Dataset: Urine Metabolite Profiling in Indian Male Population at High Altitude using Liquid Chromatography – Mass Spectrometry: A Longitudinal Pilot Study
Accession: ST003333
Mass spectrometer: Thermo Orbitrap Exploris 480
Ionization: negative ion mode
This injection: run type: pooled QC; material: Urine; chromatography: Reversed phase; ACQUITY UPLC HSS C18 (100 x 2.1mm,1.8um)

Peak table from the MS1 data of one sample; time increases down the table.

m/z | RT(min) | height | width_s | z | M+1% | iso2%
713.228 | 5.45 | 2.8e6 | 6 | - | - | -
517.148 | 5.45 | 2.7e6 | 5 | - | - | -
367.102 | 5.45 | 2.7e6 | 6 | - | - | -
596.106 | 5.47 | 1.1e7 | 5 | 1 | 25 | -
302.124 | 5.47 | 9.4e6 | 5 | - | - | -
107.050 | 5.47 | 9.1e6 | 3 | - | - | -
582.091 | 5.47 | 8.6e6 | 10 | 1 | 23 | -
655.187 | 5.47 | 8.4e6 | 3 | - | - | -
619.213 | 5.47 | 7.4e6 | 5 | 1 | 36 | -
725.192 | 5.47 | 7.0e6 | 5 | 1 | 33 | -
488.031 | 5.47 | 4.5e6 | 7 | - | - | -
563.153 | 5.47 | 3.8e6 | 4 | - | - | -
282.080 | 5.47 | 3.6e6 | 6 | - | - | -
657.195 | 5.47 | 3.1e6 | 4 | - | - | -
615.228 | 5.47 | 2.9e6 | 6 | - | - | -
264.984 | 5.47 | 2.5e6 | 8 | - | - | -
179.071 | 5.48 | 1.6e7 | 6 | 1 | 10 | -
179.034 | 5.48 | 1.4e7 | 5 | - | - | -
383.097 | 5.48 | 1.4e7 | 6 | 1 | 15 | -
113.024 | 5.48 | 9.9e6 | 8 | - | - | -
269.066 | 5.48 | 9.6e6 | 5 | - | - | -
755.275 | 5.48 | 8.9e6 | 5 | 1 | 41 | 18
421.163 | 5.48 | 7.9e6 | 4 | - | - | -
322.096 | 5.48 | 7.1e6 | 5 | - | - | -
631.132 | 5.48 | 7.1e6 | 4 | - | - | -
391.079 | 5.48 | 4.6e6 | 6 | - | - | -
327.071 | 5.48 | 4.2e6 | 6 | - | - | -
382.077 | 5.48 | 4.0e6 | 12 | - | - | -
592.169 | 5.48 | 3.9e6 | 9 | - | - | -
539.132 | 5.48 | 3.6e6 | 5 | - | - | -
695.182 | 5.48 | 3.5e6 | 4 | - | - | -
571.201 | 5.48 | 3.4e6 | 4 | - | - | -
271.027 | 5.48 | 3.4e6 | 6 | - | - | -
757.254 | 5.48 | 3.1e6 | 5 | - | - | -
471.150 | 5.48 | 2.9e6 | 6 | - | - | -
319.012 | 5.48 | 2.7e6 | 6 | - | - | -
260.095 | 5.48 | 2.7e6 | 5 | - | - | -
659.127 | 5.48 | 2.5e6 | 4 | - | - | -
584.106 | 5.50 | 1.6e7 | 5 | 1 | 33 | -
339.071 | 5.50 | 1.4e7 | 4 | 1 | 13 | -
